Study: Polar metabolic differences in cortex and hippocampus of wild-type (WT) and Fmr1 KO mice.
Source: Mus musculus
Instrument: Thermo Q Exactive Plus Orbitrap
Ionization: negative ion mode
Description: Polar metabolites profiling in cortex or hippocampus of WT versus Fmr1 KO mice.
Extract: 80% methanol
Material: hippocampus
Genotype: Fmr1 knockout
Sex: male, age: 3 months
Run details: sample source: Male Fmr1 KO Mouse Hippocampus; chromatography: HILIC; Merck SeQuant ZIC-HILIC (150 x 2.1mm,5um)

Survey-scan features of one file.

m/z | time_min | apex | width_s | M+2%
78.958 | 10.97 | 1.9e6 | 13 | -
175.024 | 10.97 | 6.6e5 | 6 | -
261.073 | 11.00 | 5.0e5 | 17 | -
275.018 | 11.02 | 6.3e5 | 16 | -
89.023 | 11.07 | 4.2e6 | 16 | -
96.959 | 11.07 | 2.1e6 | 7 | -
442.017 | 11.12 | 4.0e6 | 19 | 3
338.989 | 11.12 | 3.3e6 | 25 | -
111.008 | 11.22 | 3.6e6 | 25 | 1
191.019 | 11.24 | 2.8e7 | 26 | 2
96.959 | 11.24 | 3.4e6 | 10 | -
129.018 | 11.24 | 5.1e5 | 25 | -
88.039 | 11.24 | 3.9e5 | 28 | -
87.007 | 11.24 | 3.8e5 | 7 | -
89.023 | 11.27 | 4.3e6 | 25 | -
94.979 | 11.27 | 2.3e6 | 53 | -
102.055 | 11.27 | 1.0e6 | 64 | -
173.008 | 11.29 | 8.0e5 | 25 | -
138.970 | 11.31 | 7.4e5 | 22 | -
106.040 | 11.34 | 6.3e5 | 12 | -
368.999 | 11.39 | 3.9e5 | 23 | 3
205.035 | 11.41 | 1.3e6 | 19 | -
230.529 | 11.41 | 7.7e5 | 18 | -
78.958 | 11.41 | 7.2e5 | 12 | -
462.067 | 11.42 | 1.1e6 | 17 | 3
604.071 | 11.42 | 7.9e5 | 17 | 5
89.023 | 11.70 | 3.7e6 | 16 | -
111.008 | 11.75 | 3.8e5 | 16 | -
106.040 | 11.77 | 5.6e5 | 7 | -
320.978 | 11.82 | 5.0e5 | 16 | 2
94.979 | 11.90 | 1.9e6 | 29 | -
521.984 | 12.02 | 8.0e5 | 20 | -
129.018 | 12.04 | 5.7e5 | 19 | -
85.028 | 12.04 | 3.6e5 | 12 | -
174.040 | 12.07 | 6.9e5 | 86 | -
78.958 | 12.11 | 5.8e5 | 13 | -
94.979 | 12.14 | 1.9e6 | 16 | -
89.023 | 12.24 | 3.5e6 | 16 | -
102.055 | 12.24 | 8.9e5 | 60 | -
96.968 | 12.24 | 5.6e5 | 7 | -
76.969 | 12.31 | 7.6e5 | 117 | -
96.968 | 12.38 | 5.0e5 | 6 | -
94.979 | 12.41 | 2.0e6 | 12 | -
106.040 | 12.43 | 8.7e5 | 6 | -
78.958 | 12.48 | 4.5e5 | 7 | -
106.040 | 12.53 | 9.5e5 | 10 | -
107.035 | 12.53 | 3.4e5 | 16 | -
145.097 | 12.67 | 2.1e6 | 25 | -
320.062 | 12.67 | 1.8e6 | 16 | 2
302.052 | 12.67 | 1.3e6 | 16 | -
96.968 | 12.67 | 4.4e5 | 13 | -
240.051 | 12.67 | 3.7e5 | 16 | -
78.958 | 12.70 | 3.8e5 | 7 | -
89.023 | 12.77 | 3.3e6 | 6 | -
76.969 | 12.87 | 8.3e5 | 41 | -
89.023 | 12.89 | 3.2e6 | 16 | -
78.958 | 12.97 | 3.8e5 | 7 | -
96.968 | 13.04 | 3.8e5 | 4 | -
106.040 | 13.06 | 7.3e5 | 10 | -
131.081 | 13.11 | 6.7e5 | 9 | -
102.055 | 13.16 | 8.5e5 | 9 | -
89.023 | 13.21 | 3.2e6 | 10 | -
131.081 | 13.21 | 9.2e5 | 10 | 3
173.104 | 13.26 | 2.9e6 | 25 | -
154.946 | 13.26 | 8.2e5 | 185 | -
106.040 | 13.35 | 9.0e5 | 12 | -
102.055 | 13.38 | 8.7e5 | 6 | -
88.039 | 13.38 | 3.6e5 | 10 | -
89.023 | 13.40 | 3.2e6 | 15 | -
94.979 | 13.40 | 2.2e6 | 231 | -
106.040 | 13.45 | 7.3e5 | 10 | -
102.055 | 13.57 | 9.2e5 | 51 | -
88.039 | 13.57 | 3.6e5 | 15 | -
106.040 | 13.67 | 7.6e5 | 10 | -
89.023 | 13.69 | 2.8e6 | 9 | -
89.023 | 13.79 | 2.7e6 | 4 | -
106.040 | 13.86 | 8.4e5 | 10 | -
89.023 | 13.89 | 2.7e6 | 9 | -
89.023 | 14.13 | 2.7e6 | 7 | -
112.936 | 14.13 | 4.4e5 | 19 | -
166.053 | 14.18 | 3.7e5 | 32 | -
106.040 | 14.23 | 7.4e5 | 6 | -
166.053 | 14.35 | 3.6e5 | 18 | -
106.040 | 14.52 | 7.4e5 | 7 | -
106.040 | 14.59 | 8.9e5 | 4 | -
89.023 | 14.67 | 2.7e6 | 12 | -
106.040 | 14.67 | 6.9e5 | 4 | -
106.040 | 14.86 | 1.2e6 | 7 | -
107.035 | 14.86 | 4.8e5 | 9 | -
109.039 | 14.86 | 3.5e5 | 19 | -
89.023 | 14.89 | 2.8e6 | 7 | -
102.055 | 14.89 | 7.2e5 | 31 | -
166.053 | 14.91 | 3.7e5 | 18 | -
89.023 | 15.06 | 2.5e6 | 6 | -
106.040 | 15.11 | 6.6e5 | 13 | -
76.969 | 15.16 | 7.3e5 | 26 | -
166.053 | 15.16 | 3.7e5 | 7 | -
89.023 | 15.18 | 2.6e6 | 7 | -
102.055 | 15.18 | 7.2e5 | 45 | -
106.040 | 15.25 | 5.7e5 | 9 | -
166.053 | 15.28 | 3.6e5 | 18 | -
89.023 | 15.37 | 2.6e6 | 18 | -
106.040 | 15.37 | 7.3e5 | 9 | -
76.969 | 15.52 | 7.1e5 | 9 | -
106.040 | 15.55 | 8.5e5 | 9 | -
93.033 | 15.57 | 1.2e6 | 47 | -
89.023 | 15.64 | 2.6e6 | 12 | -
106.040 | 15.64 | 7.0e5 | 4 | -
76.969 | 15.64 | 7.0e5 | 9 | -
166.053 | 15.64 | 3.6e5 | 10 | -
115.075 | 15.64 | 3.6e5 | 47 | -
166.053 | 15.72 | 3.5e5 | 6 | -
102.055 | 15.74 | 5.3e5 | 10 | -
106.040 | 15.81 | 5.1e5 | 4 | -
76.969 | 15.86 | 7.1e5 | 13 | -
102.055 | 15.91 | 7.0e5 | 4 | -
89.023 | 16.01 | 2.3e6 | 7 | -
102.055 | 16.03 | 6.1e5 | 10 | -
89.023 | 16.08 | 2.4e6 | 7 | -
89.023 | 16.25 | 2.5e6 | 7 | -
106.040 | 16.25 | 7.6e5 | 7 | -
76.969 | 16.25 | 6.6e5 | 7 | -
166.053 | 16.42 | 3.4e5 | 9 | -
